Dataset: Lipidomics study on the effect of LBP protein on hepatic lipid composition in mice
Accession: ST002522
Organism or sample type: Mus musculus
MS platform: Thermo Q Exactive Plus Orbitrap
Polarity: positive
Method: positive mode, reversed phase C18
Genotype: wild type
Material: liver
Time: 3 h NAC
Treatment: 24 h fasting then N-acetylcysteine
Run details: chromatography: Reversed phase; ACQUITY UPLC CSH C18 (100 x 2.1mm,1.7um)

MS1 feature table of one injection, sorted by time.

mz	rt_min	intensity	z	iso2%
541.4606	17.06	2.5e6	1	-
880.7426	17.06	1.8e6	-	-
589.5551	17.06	1.7e6	-	-
936.8378	17.08	5.8e6	1	-
889.8750	17.08	3.2e6	-	-
1098.9555	17.08	2.9e6	-	-
915.8917	17.08	2.1e6	-	-
934.7886	17.08	1.9e6	-	-
870.8632	17.08	1.7e6	-	-
988.8679	17.08	1.6e6	-	-
680.4797	17.08	1.2e6	-	-
386.3770	17.10	8.0e6	-	-
383.3300	17.10	1.5e6	-	-
631.5656	17.11	8.3e6	1	-
935.8027	17.11	4.7e6	-	-
210.1331	17.11	1.7e6	-	-
226.2042	17.13	1.4e7	2	-
226.4549	17.13	9.0e6	-	-
226.2113	17.13	8.6e6	-	-
226.4620	17.13	5.5e6	-	-
905.7493	17.13	4.9e6	-	-
301.2233	17.13	4.4e6	-	-
232.7080	17.13	3.4e6	2	-
962.8520	17.13	2.3e6	1	-
232.7151	17.13	1.9e6	-	-
899.7422	17.13	1.6e6	-	-
926.7645	17.13	1.2e6	-	-
219.7073	17.15	1.1e7	2	-
219.9513	17.15	9.9e6	-	-
1714.5855	17.15	7.4e6	-	-
219.9581	17.15	6.4e6	-	-
232.9591	17.15	2.5e6	-	-
1791.6274	17.15	2.3e6	1	70
213.1971	17.15	1.8e6	-	-
232.9657	17.15	1.7e6	-	-
848.8099	17.15	1.6e6	-	-
1738.5851	17.15	1.4e6	-	-
974.9099	17.17	1.4e7	1	-
1014.9419	17.17	4.4e6	1	-
1100.9791	17.17	4.3e6	1	-
301.2310	17.17	3.9e6	-	-
922.8750	17.17	2.5e6	-	-
857.7534	17.17	1.9e6	1	-
313.2729	17.17	1.7e6	-	-
937.8938	17.17	1.6e6	-	-
909.7852	17.18	1.3e7	1	17
789.7680	17.18	8.7e6	1	-
358.3670	17.18	1.4e6	-	-
925.7583	17.18	1.4e6	-	-
832.8100	17.18	1.2e6	1	-
883.7706	17.20	1.1e7	1	-
913.8384	17.20	1.1e7	-	-
1126.9936	17.20	4.9e6	1	-
1179.0248	17.20	4.4e6	1	-
864.8736	17.20	4.2e6	1	-
850.8541	17.20	3.6e6	-	-
936.8026	17.20	1.9e6	-	-
1033.8982	17.20	1.8e6	-	-
1153.0090	17.22	8.2e6	1	-
1007.8811	17.22	4.2e6	-	-
274.2733	17.22	2.4e6	-	-
1157.9643	17.22	1.1e6	-	-
1151.9957	17.22	8.4e5	-	-
1026.9430	17.22	8.2e5	-	-
576.5054	17.23	1.3e6	-	-
908.7721	17.23	1.1e6	-	-
524.4534	17.23	1.1e6	-	-
778.7655	17.23	8.6e5	-	-
589.5549	17.25	1.0e7	1	20
1034.9088	17.25	1.9e6	-	-
602.5222	17.25	1.3e6	-	-
229.7084	17.25	7.6e5	-	-
866.8142	17.27	1.5e7	1	18
537.5232	17.27	7.9e6	1	-
970.8769	17.27	6.2e6	1	-
845.7944	17.27	3.5e6	1	-
819.7783	17.27	3.1e6	-	-
841.7599	17.27	2.6e6	-	-
867.7754	17.27	1.9e6	-	-
619.5657	17.27	1.4e6	-	-
947.9226	17.27	1.2e6	-	-
223.2045	17.27	1.0e6	-	-
228.1045	17.27	8.0e5	-	-
1063.9035	17.27	7.7e5	1	-
810.7893	17.29	1.3e7	1	18
996.8928	17.29	1.4e6	1	-
267.2102	17.29	1.0e6	-	-
1082.9472	17.31	8.3e6	1	34
1008.8938	17.31	6.7e6	1	-
1065.9188	17.31	5.0e6	1	30
565.5545	17.31	3.3e6	1	-
1108.9602	17.31	1.4e6	1	-
1205.0397	17.31	1.2e6	1	-
407.3663	17.31	1.2e6	-	-
991.8871	17.32	3.2e6	-	-
990.8839	17.32	2.9e6	-	-
1016.8988	17.32	1.5e6	1	-
794.7948	17.32	9.5e5	-	-
916.9078	17.32	8.1e5	-	-
938.8523	17.35	9.3e6	1	-
